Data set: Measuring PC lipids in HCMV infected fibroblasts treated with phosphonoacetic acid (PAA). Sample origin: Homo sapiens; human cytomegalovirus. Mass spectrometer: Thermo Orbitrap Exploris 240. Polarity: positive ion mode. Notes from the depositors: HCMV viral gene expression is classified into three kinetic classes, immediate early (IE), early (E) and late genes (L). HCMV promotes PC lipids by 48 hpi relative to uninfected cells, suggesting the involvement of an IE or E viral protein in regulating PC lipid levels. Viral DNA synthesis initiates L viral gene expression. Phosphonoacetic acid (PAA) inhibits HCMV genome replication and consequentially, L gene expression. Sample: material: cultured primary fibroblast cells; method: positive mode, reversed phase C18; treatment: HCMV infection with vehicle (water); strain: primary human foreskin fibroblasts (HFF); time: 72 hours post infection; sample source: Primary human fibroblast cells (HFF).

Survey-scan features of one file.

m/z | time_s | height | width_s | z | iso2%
356.352 | 1613 | 9.1e4 | 10 | - | -
540.447 | 1614 | 2.4e5 | 14 | 1 | -
584.473 | 1614 | 2.3e5 | 12 | - | -
850.510 | 1614 | 1.4e5 | 5 | - | -
492.166 | 1614 | 1.3e5 | 17 | - | -
512.522 | 1614 | 9.5e4 | 15 | - | -
258.270 | 1615 | 3.7e5 | 16 | - | -
496.421 | 1615 | 2.6e5 | 14 | - | -
438.379 | 1615 | 2.4e5 | 18 | - | -
611.185 | 1615 | 9.9e4 | 152 | - | -
269.139 | 1615 | 9.4e4 | 8 | - | -
702.457 | 1615 | 9.1e4 | 8 | - | -
394.353 | 1615 | 8.8e4 | 14 | - | -
444.332 | 1615 | 8.0e4 | 10 | - | -
238.167 | 1615 | 7.3e4 | 16 | - | -
464.292 | 1616 | 1.2e5 | 15 | - | -
335.222 | 1616 | 1.1e5 | 14 | - | -
201.204 | 1616 | 8.6e4 | 9 | - | -
282.279 | 1616 | 8.0e4 | 15 | - | -
273.062 | 1616 | 6.1e4 | 6 | - | -
240.232 | 1617 | 7.3e4 | 31 | - | -
446.887 | 1618 | 9.8e4 | 16 | - | -
686.541 | 1618 | 8.7e4 | 11 | - | -
642.515 | 1619 | 9.2e4 | 10 | - | -
215.154 | 1619 | 7.8e4 | 7 | - | -
317.241 | 1620 | 2.5e5 | 49 | - | -
628.195 | 1620 | 2.0e5 | 6 | 1 | -
452.394 | 1620 | 1.8e5 | 13 | - | -
313.274 | 1620 | 1.3e5 | 20 | - | -
640.297 | 1620 | 1.0e5 | 20 | - | -
700.253 | 1620 | 8.0e4 | 11 | - | -
353.266 | 1621 | 2.9e5 | 15 | - | -
511.519 | 1621 | 2.5e5 | 14 | - | -
256.046 | 1622 | 1.8e5 | 55 | - | -
217.107 | 1622 | 1.1e5 | 34 | - | -
554.462 | 1622 | 1.1e5 | 15 | - | -
906.260 | 1622 | 8.7e4 | 13 | - | -
447.346 | 1622 | 8.7e4 | 11 | - | -
278.245 | 1623 | 6.2e5 | 19 | 1 | -
593.442 | 1623 | 7.8e4 | 8 | - | -
1027.636 | 1623 | 6.8e4 | 5 | - | -
443.421 | 1624 | 3.5e5 | 13 | - | -
385.351 | 1624 | 2.1e5 | 10 | - | -
540.554 | 1624 | 9.3e4 | 6 | - | -
406.329 | 1625 | 3.7e5 | 13 | 1 | -
345.300 | 1625 | 1.2e5 | 11 | - | -
663.454 | 1625 | 1.1e5 | 23 | - | -
270.279 | 1625 | 1.0e5 | 15 | - | -
340.348 | 1625 | 9.8e4 | 12 | - | -
248.026 | 1625 | 8.9e4 | 33 | - | -
457.436 | 1626 | 2.8e5 | 11 | 1 | -
321.315 | 1626 | 1.2e5 | 12 | - | -
624.236 | 1626 | 1.1e5 | 6 | - | -
539.551 | 1626 | 1.1e5 | 14 | - | -
422.303 | 1626 | 8.4e4 | 7 | - | -
485.467 | 1627 | 6.3e5 | 11 | 1 | -
384.347 | 1627 | 6.0e5 | 11 | - | -
471.452 | 1627 | 5.0e5 | 10 | 1 | -
283.263 | 1627 | 3.5e5 | 18 | - | -
878.577 | 1627 | 1.7e5 | 6 | - | -
428.384 | 1628 | 1.5e5 | 9 | - | -
699.256 | 1628 | 8.7e4 | 103 | - | -
610.184 | 1629 | 1.6e5 | 286 | - | -
423.326 | 1629 | 1.4e5 | 13 | - | -
444.424 | 1629 | 1.1e5 | 12 | - | -
702.214 | 1630 | 1.9e5 | 5 | - | -
343.368 | 1630 | 1.2e5 | 8 | - | -
385.416 | 1630 | 1.2e5 | 11 | - | -
444.405 | 1630 | 8.2e4 | 6 | - | -
685.203 | 1631 | 2.4e5 | 32 | - | -
310.311 | 1631 | 1.6e5 | 20 | - | -
359.316 | 1631 | 1.2e5 | 11 | - | -
702.863 | 1631 | 9.4e4 | 7 | - | -
313.143 | 1632 | 1.0e5 | 13 | - | -
483.347 | 1633 | 2.3e5 | 10 | - | -
356.909 | 1633 | 2.0e5 | 20 | - | -
279.093 | 1633 | 1.9e5 | 4 | - | -
297.219 | 1633 | 1.1e5 | 32 | - | -
306.277 | 1634 | 7.3e5 | 13 | 1 | -
341.305 | 1634 | 2.3e5 | 7 | - | -
906.572 | 1635 | 4.7e5 | 5 | 1 | -
381.298 | 1635 | 4.3e5 | 13 | - | -
424.897 | 1635 | 2.2e5 | 36 | - | -
560.871 | 1636 | 1.4e5 | 38 | - | -
282.222 | 1637 | 3.6e5 | 24 | - | -
696.554 | 1637 | 2.2e5 | 10 | - | -
362.926 | 1637 | 1.8e5 | 29 | - | -
363.253 | 1637 | 1.6e5 | 13 | - | -
566.888 | 1637 | 1.6e5 | 16 | - | -
294.939 | 1638 | 2.3e5 | 8 | - | -
764.574 | 1638 | 1.8e5 | 26 | - | -
765.578 | 1638 | 1.5e5 | 11 | - | -
296.215 | 1639 | 6.5e5 | 63 | - | -
214.217 | 1640 | 2.1e5 | 9 | - | -
216.196 | 1640 | 1.8e5 | 19 | - | -
425.446 | 1644 | 4.1e5 | 9 | - | -
439.462 | 1644 | 4.1e5 | 11 | - | -
532.435 | 1644 | 2.7e5 | 8 | - | -
560.430 | 1645 | 4.1e5 | 17 | - | -
491.392 | 1645 | 3.8e5 | 19 | - | -
490.389 | 1646 | 6.0e5 | 19 | - | -
578.441 | 1646 | 3.0e5 | 17 | - | -
200.201 | 1647 | 3.7e5 | 78 | - | -
783.574 | 1649 | 5.4e5 | 10 | - | -
225.196 | 1649 | 4.9e5 | 89 | - | -
444.405 | 1649 | 4.2e5 | 8 | - | -
423.327 | 1649 | 2.5e5 | 7 | - | -
479.408 | 1650 | 3.3e5 | 9 | - | -
544.436 | 1650 | 3.1e5 | 14 | - | -
202.180 | 1650 | 2.7e5 | 20 | - | -
472.436 | 1651 | 7.2e5 | 12 | - | -
532.399 | 1651 | 5.3e5 | 16 | - | -
310.231 | 1651 | 4.2e5 | 28 | - | -
546.415 | 1651 | 4.1e5 | 16 | - | -
436.342 | 1652 | 6.4e5 | 14 | - | -
312.326 | 1652 | 5.1e5 | 13 | - | -
430.389 | 1652 | 4.6e5 | 13 | - | -
549.241 | 1652 | 3.9e5 | 14 | - | -
422.326 | 1652 | 3.9e5 | 19 | - | -
564.425 | 1652 | 3.6e5 | 9 | - | -
458.420 | 1652 | 3.0e5 | 17 | - | -
212.201 | 1654 | 4.4e5 | 64 | - | -
219.174 | 1654 | 2.3e5 | 20 | - | -
360.324 | 1657 | 2.6e5 | 6 | - | -
439.462 | 1657 | 2.2e5 | 12 | - | -
216.196 | 1657 | 1.6e5 | 17 | - | -
278.245 | 1657 | 1.0e5 | 15 | - | -
548.386 | 1658 | 2.9e5 | 7 | - | -
556.255 | 1658 | 2.1e5 | 14 | - | -
628.859 | 1659 | 1.2e5 | 19 | - | -
206.190 | 1659 | 7.2e4 | 14 | - | -
506.420 | 1660 | 2.5e5 | 16 | 1 | -
764.574 | 1660 | 2.1e5 | 12 | 1 | -
1171.748 | 1660 | 1.5e5 | 4 | - | -
226.217 | 1660 | 1.3e5 | 30 | - | -
251.164 | 1660 | 8.8e4 | 15 | - | -
430.914 | 1661 | 3.0e5 | 27 | - | -
367.263 | 1661 | 1.9e5 | 10 | - | -
702.863 | 1661 | 1.1e5 | 13 | - | -
618.830 | 1661 | 8.8e4 | 10 | - | -
274.274 | 1661 | 8.2e4 | 17 | - | -
750.558 | 1662 | 1.5e5 | 12 | - | -
468.497 | 1662 | 1.5e5 | 7 | - | -
663.453 | 1662 | 1.1e5 | 11 | - | -
352.897 | 1662 | 1.0e5 | 10 | - | -
728.562 | 1662 | 1.0e5 | 11 | - | -
424.329 | 1662 | 8.0e4 | 11 | - | -
438.379 | 1662 | 6.5e4 | 6 | - | -
453.478 | 1663 | 3.4e5 | 10 | 1 | -
362.926 | 1663 | 2.1e5 | 29 | - | -
566.888 | 1663 | 1.7e5 | 20 | - | -
441.298 | 1663 | 1.2e5 | 14 | - | -
289.210 | 1663 | 9.6e4 | 17 | - | -
226.199 | 1663 | 9.5e4 | 17 | - | -
624.847 | 1663 | 7.8e4 | 16 | - | -
306.277 | 1663 | 7.7e4 | 15 | - | -
520.436 | 1663 | 2.3e5 | 13 | - | -
256.046 | 1663 | 2.1e5 | 18 | - | -
425.446 | 1663 | 1.6e5 | 11 | - | -
640.298 | 1663 | 8.5e4 | 13 | - | -
244.227 | 1663 | 7.3e4 | 12 | - | -
338.284 | 1664 | 5.2e5 | 15 | 1 | -
467.493 | 1664 | 3.4e5 | 11 | - | -
294.939 | 1664 | 1.8e5 | 19 | - | -
303.225 | 1664 | 1.5e5 | 18 | - | -
446.888 | 1664 | 8.9e4 | 13 | - | -
279.093 | 1664 | 8.8e4 | 13 | - | -
696.846 | 1664 | 8.6e4 | 14 | - | -
221.117 | 1665 | 8.7e4 | 13 | - | -
419.316 | 1666 | 3.0e5 | 14 | 1 | -
423.326 | 1666 | 1.9e5 | 15 | - | -
560.871 | 1666 | 1.3e5 | 26 | - | -
348.979 | 1666 | 5.9e4 | 14 | - | -
424.897 | 1668 | 1.8e5 | 31 | - | -
356.909 | 1668 | 1.5e5 | 36 | - | -
1004.682 | 1668 | 1.0e5 | 4 | - | -
962.635 | 1669 | 3.3e5 | 7 | 1 | 35
317.241 | 1669 | 2.3e5 | 23 | - | -
983.563 | 1669 | 1.4e5 | 5 | 1 | -
379.916 | 1669 | 7.7e4 | 10 | - | -
634.876 | 1671 | 6.9e4 | 10 | - | -
564.546 | 1671 | 5.9e4 | 12 | - | -
463.426 | 1674 | 1.5e5 | 16 | 1 | -
760.585 | 1703 | 3.2e5 | 5 | 1 | 10
732.554 | 1703 | 1.7e5 | 4 | 1 | -
786.601 | 1703 | 1.6e5 | 5 | 1 | -
758.570 | 1703 | 1.2e5 | 6 | 1 | -
788.616 | 1703 | 7.4e4 | 6 | 1 | -
703.575 | 1703 | 7.1e4 | 6 | - | -
513.842 | 1709 | 3.0e5 | 5 | - | -
760.585 | 1711 | 2.8e5 | 4 | - | -
732.554 | 1711 | 1.7e5 | 6 | - | -
786.601 | 1711 | 1.5e5 | 7 | - | -
760.585 | 1723 | 1.1e5 | 4 | 1 | -
786.601 | 1723 | 6.0e4 | 8 | - | -
760.585 | 1743 | 9.8e4 | 4 | - | -
760.585 | 1749 | 8.8e4 | 5 | - | -
513.843 | 1751 | 1.0e5 | 4 | - | -
513.843 | 1761 | 1.1e5 | 5 | - | -
513.843 | 1767 | 4.1e5 | 4 | - | -
485.811 | 1767 | 1.9e5 | 5 | - | -
471.796 | 1767 | 1.1e5 | 5 | - | -
453.785 | 1767 | 1.1e5 | 7 | - | -
467.837 | 1767 | 1.1e5 | 7 | - | -
350.982 | 1767 | 9.9e4 | 6 | - | -
439.806 | 1767 | 6.0e4 | 13 | - | -
485.811 | 1775 | 7.0e4 | 3 | - | -
471.796 | 1775 | 6.3e4 | 5 | - | -
513.843 | 1776 | 8.0e4 | 5 | - | -
